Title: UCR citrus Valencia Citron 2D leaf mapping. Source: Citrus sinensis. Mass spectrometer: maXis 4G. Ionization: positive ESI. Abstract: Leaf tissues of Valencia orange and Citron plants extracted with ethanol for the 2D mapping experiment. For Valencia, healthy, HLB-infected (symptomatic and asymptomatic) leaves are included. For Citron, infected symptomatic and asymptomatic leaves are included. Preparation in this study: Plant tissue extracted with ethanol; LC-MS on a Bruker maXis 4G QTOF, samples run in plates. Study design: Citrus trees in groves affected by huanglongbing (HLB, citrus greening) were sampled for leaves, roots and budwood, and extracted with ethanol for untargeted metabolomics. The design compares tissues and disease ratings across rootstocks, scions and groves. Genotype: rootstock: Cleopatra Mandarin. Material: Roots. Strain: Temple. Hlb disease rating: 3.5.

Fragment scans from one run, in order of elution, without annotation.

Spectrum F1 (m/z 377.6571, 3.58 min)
m/z|Relative
377.6575|999
354.6540|310
355.1527|166
368.6551|72
340.6551|65
362.6544|65
369.1530|52
360.1497|37
363.1643|36
363.6552|35
367.6635|30
354.1520|29
292.1312|21
296.1319|21
369.6594|20
355.6511|18
243.1010|18
284.1204|17

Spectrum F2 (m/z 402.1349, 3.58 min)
m/z|Relative
269.0857|999
278.0910|871
350.1090|871
307.0917|580
235.0726|497
226.0699|369
105.0326|351
298.0832|324
289.0814|300
341.1004|285
263.0413|282
145.0346|211
268.0804|211
335.1476|205
172.0395|202
247.0713|196
353.1512|181
181.0455|178

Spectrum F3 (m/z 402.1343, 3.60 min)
m/z|Relative
269.0848|999
350.1113|709
105.0321|676
298.0889|330
235.0765|310
289.0803|298
307.0961|258
278.0909|228
85.0262|203
153.0543|190
226.0614|163
320.1018|163
142.9977|160
269.0562|160
161.0110|145
341.0975|143
349.6998|143
127.0387|140

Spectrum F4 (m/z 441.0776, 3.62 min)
m/z|Relative
441.0815|999
315.1304|178
283.0715|171
191.0548|156
170.0336|149
344.1153|149
243.0949|145
410.8779|137
167.0719|134
173.0955|130
147.0784|119
164.9984|119
250.9885|119
146.0280|115
246.0545|115
86.0925|111
297.1456|111
146.0626|108

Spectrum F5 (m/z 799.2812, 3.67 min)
m/z|Relative
167.0691|999
137.0574|997
533.1777|985
353.0999|870
213.0548|783
369.1291|712
351.1210|554
201.0544|522
695.2346|484
367.1172|376
219.0601|304
177.0549|302
355.1190|302
151.0761|297
335.0907|292
354.1009|268
385.1292|247
337.0971|230

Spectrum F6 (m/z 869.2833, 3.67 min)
m/z|Relative
783.2473|999
869.2834|970
784.2521|394
785.2550|163
545.1606|146
353.0960|127
546.1638|123
365.1024|120
337.1011|109
765.2471|88
384.1147|80
783.1721|80
586.1727|79
207.0555|69
553.1311|63
766.2622|63
368.1137|62
603.1677|60

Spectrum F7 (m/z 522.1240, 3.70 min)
m/z|Relative
274.0704|999
522.1235|393
275.0707|139
231.0463|44
274.0250|25
256.1309|21

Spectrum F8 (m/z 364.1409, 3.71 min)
m/z|Relative
272.0996|999
229.0975|930
259.1079|790
302.1066|549
263.0974|519
241.0933|444
280.1170|415
289.1169|382
98.9746|361
250.0986|352
116.9834|346
245.0903|322
293.0999|322
232.0830|295
301.1058|283
254.0853|280
195.0186|271
219.1086|262

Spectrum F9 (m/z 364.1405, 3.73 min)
m/z|Relative
271.1112|999
259.1111|988
272.0991|833
302.1068|703
293.1046|687
229.0981|612
263.0977|612
301.1286|612
250.1083|553
98.9735|532
220.0948|532
238.1070|526
284.0962|516
289.1237|505
116.9862|489
158.0136|462
280.1083|424
235.1055|354

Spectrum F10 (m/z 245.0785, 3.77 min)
m/z|Relative
245.0801|999
191.0336|102
217.0851|62
227.0684|58
230.0542|47
189.0484|41
159.0453|40
199.0375|38
212.0501|32
203.0423|31
149.0188|30
191.0059|30
171.0830|28
192.0373|27
133.0606|26
227.1585|26
161.0596|25
169.0760|25

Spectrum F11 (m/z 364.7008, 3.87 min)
m/z|Relative
86.0959|999
364.6955|97
136.0747|85
363.1823|73
242.1143|70
186.0916|60
278.1107|57
185.0763|55
243.1087|54
357.8867|54
162.0680|52
167.0802|49
274.1705|49
330.1115|49
354.1576|46
119.0508|45
161.0281|43
183.1575|43

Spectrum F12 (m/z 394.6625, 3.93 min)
m/z|Relative
279.1417|999
383.1545|173
270.1374|166
322.1441|166
233.0681|130
288.1468|109
105.0174|87
261.1270|87
224.1080|84
265.1345|84
273.1458|83
258.1196|82
208.0905|60
289.1516|57
119.0890|56
142.9994|55
240.1160|55
260.1192|54

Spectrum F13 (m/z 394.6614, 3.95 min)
m/z|Relative
279.1415|999
383.1517|441
249.1106|338
322.1422|323
267.1203|260
288.1451|249
274.1346|245
340.1127|245
186.0809|242
270.1314|238
258.1206|206
369.1570|199
245.1110|195
261.1346|192
199.1470|188
291.1400|185
232.1223|178
97.0613|171

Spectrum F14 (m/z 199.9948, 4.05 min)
m/z|Relative
199.9955|999
176.9795|703
194.9940|352
158.0054|235
176.0162|220
174.9735|211
119.0471|183
193.9506|150
184.9598|141
106.9916|136
176.0434|131
194.0445|131
147.1166|117
181.9890|108
176.9477|103
172.0475|98
159.0336|89
143.0864|84

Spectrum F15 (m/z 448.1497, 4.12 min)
m/z|Relative
396.1432|999
426.1576|417
261.0240|236
426.6535|222
279.0347|194
133.0713|146
189.0017|146
369.1933|127
396.6563|121
297.0311|115
232.0738|113
351.1881|113
177.0036|107
265.0978|104
151.0439|101
337.8511|101
390.0126|101
181.0747|96

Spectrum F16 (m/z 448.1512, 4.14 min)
m/z|Relative
396.1500|999
426.1521|995
279.0310|417
426.6509|382
405.1481|197
311.1465|185
335.1519|154
397.1565|147
177.0055|143
189.0092|143
396.0854|143
233.0945|139
446.0098|139
192.0781|135
310.1166|135
280.0461|131
201.0020|127
213.0907|123

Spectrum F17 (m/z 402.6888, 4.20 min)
m/z|Relative
402.6890|999
130.0639|126
388.6927|37
353.1664|26
338.1607|24
360.1786|24
339.1615|22
389.1956|21
170.0592|12
324.6548|10
395.6973|10
331.1578|10
380.1721|9
338.6623|9
353.6687|9
332.6554|8
340.1593|8
213.0525|7

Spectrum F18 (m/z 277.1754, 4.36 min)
m/z|Relative
277.1750|999
234.9489|145
252.9669|49
235.9529|46
259.0980|29
198.9285|26
212.9200|25
259.9632|22
81.0668|21
230.0039|21
207.0688|20
253.0107|20
253.0651|20
259.0719|20
203.0896|19
214.9743|18
258.1266|18
212.9430|17

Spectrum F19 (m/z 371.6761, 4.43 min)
m/z|Relative
371.6742|999
349.6580|110
327.6527|61
340.6605|55
327.1570|41
350.1628|35
369.1948|27
279.1196|26
341.1505|25
328.1485|22
363.1727|22
290.1394|18
225.0989|18
256.0072|18
234.0441|16
244.1097|16
306.1237|16
270.1122|15

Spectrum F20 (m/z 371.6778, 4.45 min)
m/z|Relative
371.6750|999
327.1550|147
343.0782|85
350.1612|83
345.0524|78
362.6555|74
349.6646|70
333.2039|67
328.1537|63
177.0497|59
357.0925|59
344.0806|56
188.1099|55
327.0458|55
351.0665|55
331.0762|53
318.1531|52
181.1031|50

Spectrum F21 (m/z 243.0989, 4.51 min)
m/z|Relative
243.0992|999
201.0540|306
189.0512|262
190.0607|249
180.0347|204
83.0999|182
239.9830|164
174.0619|146
173.0581|142
224.1221|142
174.0280|120
181.1586|115
210.0318|115
210.0685|115
217.0872|102
240.9499|98
185.0280|93
211.9807|89

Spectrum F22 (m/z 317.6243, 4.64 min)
m/z|Relative
283.1013|999
238.1014|354
229.0980|328
295.1035|311
234.0915|303
253.0942|268
216.1071|234
207.0927|231
282.0874|228
256.1198|208
233.1022|188
95.0872|180
208.0974|180
155.0549|177
252.1029|177
221.0792|166
168.0806|163
273.0843|157

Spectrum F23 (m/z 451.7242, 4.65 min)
m/z|Relative
451.7269|999
437.7250|78
345.6719|42
352.6706|42
388.1943|41
438.2378|37
428.7280|32
221.0962|26
310.1490|25
352.1745|23
402.2120|23
344.6619|21
193.0842|20
415.7148|20
236.1187|19
422.9014|18
429.7319|18
155.1246|18

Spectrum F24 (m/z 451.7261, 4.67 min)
m/z|Relative
451.7255|999
437.7304|98
402.7047|62
130.0641|47
403.2048|41
409.7025|41
402.2071|40
352.6807|35
388.6942|33
345.6674|33
388.1855|30
438.2325|27
381.1906|24
200.0960|22
296.1251|19
266.1315|19
228.1054|18
438.7334|18

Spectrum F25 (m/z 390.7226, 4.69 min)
m/z|Relative
86.0961|999
256.1422|304
284.1378|278
143.0797|195
355.1988|185
125.0703|123
130.0667|123
157.1321|123
86.0733|111
334.6802|107
334.1841|99
200.0992|97
327.8195|97
129.0667|95
199.1275|95
159.0943|93
376.7203|91
182.0933|89

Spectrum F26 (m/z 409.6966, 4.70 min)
m/z|Relative
409.6968|999
130.0641|133
395.7011|36
345.1676|24
360.1782|23
374.1759|19
396.1978|16
331.6745|15
170.0555|14
131.0668|12
345.6717|11
360.6805|10
299.0990|9
339.1591|9
352.1249|8
339.6541|8
400.6908|8
260.1144|7

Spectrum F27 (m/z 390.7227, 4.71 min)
m/z|Relative
86.0948|999
170.0590|170
155.0766|149
282.0872|125
334.1689|116
312.0941|113
341.0860|113
349.1324|107
362.2076|107
289.8940|104
366.1961|98
185.1261|95
227.1696|95
327.2063|95
284.1323|89
302.1725|89
148.0349|86
272.1273|86

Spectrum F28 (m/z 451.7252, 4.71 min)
m/z|Relative
451.7241|999
437.7216|114
402.7120|62
407.1945|39
324.1479|37
199.0853|33
407.7053|32
304.1447|32
345.6701|29
239.0985|27
299.0888|24
352.6845|24
351.1534|24
389.1984|23
353.1479|22
442.7206|22
414.8481|22
381.1840|21

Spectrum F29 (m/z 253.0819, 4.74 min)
m/z|Relative
253.0803|999
234.9341|218
213.9147|100
166.0849|97
210.0418|94
194.1158|88
229.9914|85
87.0823|79
230.9754|76
192.1391|73
153.0411|64
230.9273|51
250.9405|51
184.9672|45
161.0297|42
247.9750|42

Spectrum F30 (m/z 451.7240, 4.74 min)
m/z|Relative
451.7255|999
437.7273|73
345.6676|45
288.1325|35
343.6737|32
411.2155|29
342.1583|28
343.1685|28
391.2370|26
437.6851|26
257.1220|26
229.1087|25
389.2187|25
378.1678|25
388.1992|25
182.9705|24
296.1371|23
270.0938|21

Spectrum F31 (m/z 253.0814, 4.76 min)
m/z|Relative
253.0816|999
216.9309|266
205.1843|185
141.0099|161
234.9440|161
201.0816|141
166.0834|137
201.2202|125
195.1229|121
207.0707|121
87.0804|113
118.0679|109
221.0826|109
239.9341|101
83.0244|97
184.9670|97
230.9311|97
137.0984|93

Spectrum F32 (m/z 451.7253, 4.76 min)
m/z|Relative
451.7238|999
437.7321|93
403.1336|74
346.1796|71
438.2276|62
384.1470|59
330.1624|57
267.2066|53
415.2503|53
438.2586|53
282.0918|51
389.2030|50
266.1130|48
332.1664|48
430.1566|48
434.0179|48
196.0842|47
163.1021|45

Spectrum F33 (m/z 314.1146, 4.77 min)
m/z|Relative
282.0947|999
149.0571|201
294.1005|115
305.1083|84
291.1022|81
161.0698|78
244.0779|75
302.0218|71
215.0870|70
115.0361|62
217.0889|58
294.0084|58
284.8140|56
278.0874|55
293.1130|55
302.1264|55
245.9614|53
160.0337|52

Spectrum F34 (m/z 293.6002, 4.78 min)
m/z|Relative
282.0947|999
175.0401|350
269.0782|271
207.0712|212
211.1056|207
107.0867|187
220.1418|187
220.0863|177
252.1550|172
161.0365|157
165.0878|157
169.0946|157
214.0695|157
252.0895|157
260.0963|157
276.1574|157
135.0802|143
251.1191|143

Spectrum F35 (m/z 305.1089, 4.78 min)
m/z|Relative
282.0955|999
275.1167|122
185.0598|111
179.0920|105
232.1060|100
196.0475|92
172.0830|89
216.0839|89
83.9322|86
175.1131|86
247.1238|86
231.0870|83
239.0622|83
241.0364|83
261.1303|83
163.0116|80
250.0856|80
289.1507|80

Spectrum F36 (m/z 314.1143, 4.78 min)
m/z|Relative
282.0932|999
149.0585|172
244.0796|153
264.0840|118
294.1003|117
273.0889|109
291.0896|92
225.0790|91
246.0834|84
197.1299|72
228.0717|68
249.0798|68
179.0837|63
175.1087|61
198.0856|61
175.0330|60
224.0782|57
245.0909|56

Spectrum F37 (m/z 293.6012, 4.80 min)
m/z|Relative
282.0935|999
219.1325|513
273.0825|273
217.1545|262
224.0684|191
216.0874|186
272.1426|186
197.1356|180
213.1009|164
169.0601|158
160.1254|153
190.0722|153
244.0690|147
175.1049|142
230.0828|142
281.1534|142
173.0940|136
201.0089|136

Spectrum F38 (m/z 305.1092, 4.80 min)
m/z|Relative
282.0914|999
291.0947|268
95.0126|261
260.0927|190
265.0836|169
268.0979|159
200.0767|146
294.0995|146
247.1164|142
206.0763|129
161.0588|125
208.0545|122
223.0365|122
293.0685|122
168.1232|115
282.8212|115
220.0740|112
257.1158|112

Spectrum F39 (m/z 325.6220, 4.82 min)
m/z|Relative
297.1113|999
282.0936|763
271.0993|708
268.9330|611
284.8229|569
312.0954|569
105.0303|555
139.0729|500
305.1292|486
119.0359|472
201.0526|472
281.9373|472
294.0801|472
240.9978|416
272.0831|416
259.0820|402
115.0557|389
158.1059|389

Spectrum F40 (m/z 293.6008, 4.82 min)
m/z|Relative
282.0905|999
284.7866|233
251.0662|186
152.9870|169
283.0858|148
229.0908|144
290.1010|135
222.0904|131
213.0415|123
221.0804|123
273.7456|123
285.1711|123
159.1108|119
197.0706|114
253.0749|114
220.0966|110
165.0672|102
281.0354|102

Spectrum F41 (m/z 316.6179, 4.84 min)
m/z|Relative
282.0938|999
294.1035|166
149.0598|147
251.0935|126
305.1095|122
273.0641|105
285.0990|105
260.0966|84
273.0951|75
283.0910|72
281.7473|59
255.0753|58
299.1767|55
226.7816|54
198.2477|48
209.0996|48
249.0719|48
146.0647|47

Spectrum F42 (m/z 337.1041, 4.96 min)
m/z|Relative
337.1061|999
270.9048|142
117.9993|100
197.0139|97
224.9433|90
316.6823|90
165.0148|82
176.0200|76
176.1124|74
296.9158|71
235.1052|69
248.0627|69
315.1071|69
332.8662|69
195.1214|66
196.8956|66
276.0600|66
276.9147|66

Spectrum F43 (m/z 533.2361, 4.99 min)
m/z|Relative
533.2413|999
515.2302|308
161.0576|228
369.2024|226
437.1962|174
429.2184|156
169.0853|131
411.2061|131
455.1995|123
235.1137|117
431.2087|113
351.1915|111
427.2184|111
229.1058|109
368.1859|109
261.1069|105
245.1105|94
367.1922|92

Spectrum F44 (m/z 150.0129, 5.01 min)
m/z|Relative
150.0119|999
122.0176|215
131.9968|183
128.0170|151
126.9932|110

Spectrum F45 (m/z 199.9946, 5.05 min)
m/z|Relative
199.9956|999
176.9796|640
169.0656|436
171.1093|359
125.0029|303
157.9993|288
176.0426|281
157.0683|246
185.0493|246
185.0998|232
184.0912|204
158.9767|197
157.0322|190
175.9785|190
181.1076|183
117.9362|176
188.9812|176
131.8520|169

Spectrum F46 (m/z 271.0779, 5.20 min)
m/z|Relative
242.0417|999
269.0704|940
214.0195|823
271.0756|740
252.0485|729
233.0393|635
257.0733|635
202.9990|611
234.0462|599
261.0610|529
212.0417|505
211.0432|447
204.0174|423
207.9928|423
210.0329|411
216.0139|400
244.0314|400
163.0329|388

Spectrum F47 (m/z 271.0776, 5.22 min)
m/z|Relative
251.0375|999
233.0427|731
257.0645|449
260.0713|422
254.0497|389
231.1024|309
241.0493|309
242.0518|302
185.0222|248
259.7722|241
245.0184|221
252.2840|215
267.1029|215
219.0433|208
235.0296|208
246.0497|188
195.8744|181
227.9591|174

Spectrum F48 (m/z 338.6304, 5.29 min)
m/z|Relative
337.1033|999
98.9760|677
158.0101|480
243.0943|478
252.1010|478
116.9837|434
134.9962|404
234.0925|349
221.1012|302
225.0808|281
238.1011|267
135.0798|258
139.9987|255
216.1129|255
273.1033|237
153.0035|229
176.0216|223
295.0996|220

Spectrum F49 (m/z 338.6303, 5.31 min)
m/z|Relative
337.1057|999
264.1014|213
243.0912|124
116.9865|115
134.9960|104
281.0863|94
313.1205|87
259.1053|83
128.0592|78
330.3894|78
207.0860|76
219.0928|74
151.1099|72
178.0655|72
189.0893|70
235.1188|70
256.0867|70
215.1003|67

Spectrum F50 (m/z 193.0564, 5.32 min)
m/z|Relative
170.0422|999
179.0449|373
161.0354|276
193.0540|260
128.0628|186
184.0551|170
150.0287|120
188.0382|117
138.1672|107
179.0183|100
183.0809|100
159.9976|97
170.0075|83
143.0159|80
177.1201|77
135.0417|67
84.9610|60

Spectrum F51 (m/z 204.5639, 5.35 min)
m/z|Relative
192.0365|999
170.0399|409
105.0685|251
181.0298|251
185.0612|182
179.0437|178
193.0558|178
114.9671|147
154.0759|136
147.1153|126
173.9526|126
200.0391|126
161.0434|119
121.0981|112
111.0407|98
132.0934|98
183.0285|98
171.0340|94

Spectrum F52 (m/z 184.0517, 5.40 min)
m/z|Relative
170.0418|999
161.0368|837
179.0411|534
182.0471|200
159.9661|162
143.0237|116
171.0408|92
154.0765|80
184.0496|69
161.1585|67
168.0524|67
181.0400|65
152.0259|63
170.0058|63
179.0039|59
163.1167|57
133.0396|53
105.0701|51

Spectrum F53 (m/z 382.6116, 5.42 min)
m/z|Relative
371.1046|999
266.0693|885
275.0738|404
380.1092|386
257.0644|291
303.0522|273
362.0967|166
229.0857|150
321.0649|102
175.0362|86
372.1098|74
285.0413|70
248.0596|65
211.0744|56
267.0713|50
230.0876|44
161.0363|42
213.0541|40

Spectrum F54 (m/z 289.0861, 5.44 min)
m/z|Relative
266.0691|999
275.0735|892
257.0649|301
229.0840|223
251.0672|122
175.0374|84
276.0755|67
248.0618|63
155.0824|53
211.0735|51
285.0433|51
183.0786|50
267.0699|48
170.0395|47
161.0367|38
187.0378|36
269.0768|35
258.0707|34

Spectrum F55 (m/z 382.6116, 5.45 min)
m/z|Relative
371.1026|999
266.0692|806
380.1086|439
257.0651|339
275.0730|326
303.0519|206
229.0839|156
175.0383|87
362.0974|81
285.0466|77
372.1049|73
211.0751|73
187.0392|50
304.0548|44
301.0403|36
213.0580|35
173.0592|33
230.0875|33

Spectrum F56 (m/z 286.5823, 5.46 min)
m/z|Relative
275.0750|999
266.0698|913
257.0646|329
229.0848|214
273.0731|193
211.0702|134
175.0386|123
248.0574|95
161.0342|81
170.0386|72
154.0763|54
285.0451|51
152.0314|50
278.0828|46
257.2699|38
155.0764|37
265.0557|36
159.0459|35

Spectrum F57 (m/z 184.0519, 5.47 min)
m/z|Relative
170.0413|999
161.0357|649
152.0292|300
179.0449|219
182.0510|97
133.9817|88
184.0535|70
155.0799|64
97.9679|50
171.0404|46
173.0478|46
162.0398|45
141.9537|39
129.0672|37
133.0244|36
113.9631|30
142.1657|30
157.0993|30

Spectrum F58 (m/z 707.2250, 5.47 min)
m/z|Relative
251.0671|999
269.0782|342
476.1381|326
371.1035|261
479.1466|260
252.0705|140
266.0685|119
477.1424|100
480.1462|99
380.1070|76
229.0853|46
270.0836|43
362.0978|41
292.0894|40
257.0641|33
372.1061|31
275.0713|29
497.1529|24

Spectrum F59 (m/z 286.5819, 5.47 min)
m/z|Relative
275.0737|999
266.0696|662
257.0626|240
229.0910|177
175.0381|87
245.1102|74
257.2607|70
152.0292|69
248.0484|63
263.9481|62
273.0706|62
170.0351|56
196.0484|56
246.0375|56
263.7795|56
147.0389|47
150.0229|46
221.0607|46

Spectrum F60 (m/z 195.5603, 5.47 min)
m/z|Relative
170.0414|999
193.0567|698
161.0347|636
179.0447|365
182.0500|204
152.0295|184
184.0501|91
162.0422|86
191.0521|78
133.0378|73
193.0307|72
170.0011|72
155.0570|65
142.0450|52
171.0464|49
91.0823|46
128.0650|46
193.0065|43

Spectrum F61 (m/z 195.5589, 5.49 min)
m/z|Relative
170.0395|999
161.0347|702
179.0474|466
193.0569|433
184.0547|258
182.0470|225
174.9738|129
152.0301|119
152.0106|109
175.0497|107
191.0546|83
147.0380|73
77.0136|69
184.1610|59
155.0845|56
165.0923|56
172.0397|54
173.9886|51

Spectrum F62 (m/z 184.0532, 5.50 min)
m/z|Relative
170.0397|999
161.0338|532
141.9578|310
142.9858|180
179.0422|157
159.9686|150
139.0481|147
115.9804|121
173.8931|118
84.9603|114
171.0417|114
152.0295|108
133.0405|98
154.0824|98
174.9731|95
178.9901|95
180.0464|95
140.9465|91

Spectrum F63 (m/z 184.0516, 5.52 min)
m/z|Relative
170.0431|999
161.0365|864
159.9647|821
182.0439|523
179.0474|413
177.9802|312
113.9617|259
152.0303|259
156.1323|250
78.0512|221
131.9631|163
173.0449|149
181.9928|149
170.0186|144
85.0635|135
143.9950|125
125.9846|115
144.9993|115

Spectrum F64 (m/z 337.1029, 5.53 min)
m/z|Relative
337.1037|999
261.0576|190
312.9284|187
261.1876|166
294.9285|163
303.9203|163
157.0143|153
306.0968|153
86.0973|127
317.9366|127
203.0199|120
199.0411|113
245.1335|110
105.0314|103
178.0474|103
220.0990|103
215.0805|100
215.9734|100

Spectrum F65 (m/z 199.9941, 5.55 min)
m/z|Relative
199.9958|999
176.9747|655
194.9850|340
158.0013|248
84.9602|244
125.0072|168
178.0519|156
198.0574|124
177.9801|120
127.0080|112
145.0962|112
195.9766|112
158.9719|100
170.0411|100
198.1345|100
192.8837|96
165.0479|92
193.9802|84

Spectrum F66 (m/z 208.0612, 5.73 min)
m/z|Relative
185.0454|999
194.0527|939
208.0614|587
176.0382|326
206.0577|216
167.0336|172
195.0531|160
170.0252|133
200.0417|130
128.9886|110
178.0374|110
194.0179|110
153.0175|107
153.0679|104
88.9681|101
114.9704|101
162.0235|98
199.0602|98

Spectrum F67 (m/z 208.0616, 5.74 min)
m/z|Relative
194.0512|999
185.0467|965
208.0619|945
181.0623|217
199.0557|217
170.0260|160
198.0646|155
152.0113|142
84.9603|140
158.0282|98
166.8407|98
162.0047|96
175.9610|88
147.0184|85
165.9731|83
196.0383|83
143.0065|78
176.0430|75

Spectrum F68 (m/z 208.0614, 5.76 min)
m/z|Relative
185.0457|999
194.0503|629
208.0647|409
199.0622|194
84.9603|91
184.9690|83
176.0421|76
198.0671|76
199.8526|75
143.9937|66
186.0491|64
182.0691|60
158.0162|53
192.7945|53
128.0620|51
157.0349|50
206.0549|50
155.0858|48

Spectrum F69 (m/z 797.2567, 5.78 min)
m/z|Relative
281.0773|999
539.1675|389
299.0880|353
282.0818|207
540.1689|119
300.0901|56
416.1209|36
322.1022|27

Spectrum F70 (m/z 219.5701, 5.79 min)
m/z|Relative
207.0455|999
194.0495|475
207.1180|338
188.1051|298
187.0326|290
215.0716|282
105.0395|258
185.0404|258
159.1137|250
181.0714|250
177.0476|242
197.0098|217
106.0350|209
116.0565|209
193.0017|209
200.0444|209
197.0405|201
199.0003|201

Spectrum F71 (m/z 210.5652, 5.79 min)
m/z|Relative
185.0456|999
194.0507|568
208.0604|552
197.0546|410
176.0376|249
206.0601|194
199.0646|140
188.9713|132
198.0652|101
196.1089|95
197.2329|95
175.9678|91
182.0744|84
189.0478|84
196.9615|82
186.0283|80
176.1901|76
200.0450|74

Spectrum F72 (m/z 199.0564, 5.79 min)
m/z|Relative
185.0435|999
174.9696|922
194.0501|503
176.9769|451
197.0511|270
192.9862|157
170.0232|145
126.0130|129
188.0491|125
197.2195|105
120.9538|97
158.0060|97
152.0135|93
138.9638|85
185.1566|85
156.9786|77
163.0503|77
181.9857|77

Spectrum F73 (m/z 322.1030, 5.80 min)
m/z|Relative
281.0782|999
219.1739|612
299.0902|263
220.1706|182
282.0812|147
159.1194|143
290.0801|120
300.9009|108
303.1235|95
293.0919|74
185.0514|70
289.9211|66
309.0876|64
161.1336|60
229.9432|60
318.0945|60
201.1615|56
243.1029|56

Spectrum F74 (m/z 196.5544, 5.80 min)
m/z|Relative
181.0877|999
174.9728|513
185.0425|468
179.0455|436
170.0400|387
193.0497|333
192.9799|324
161.0350|315
182.0902|270
180.0764|221
194.0493|216
152.0304|207
155.0858|203
145.0447|184
147.0407|162
182.0476|162
121.0249|131
171.0791|126
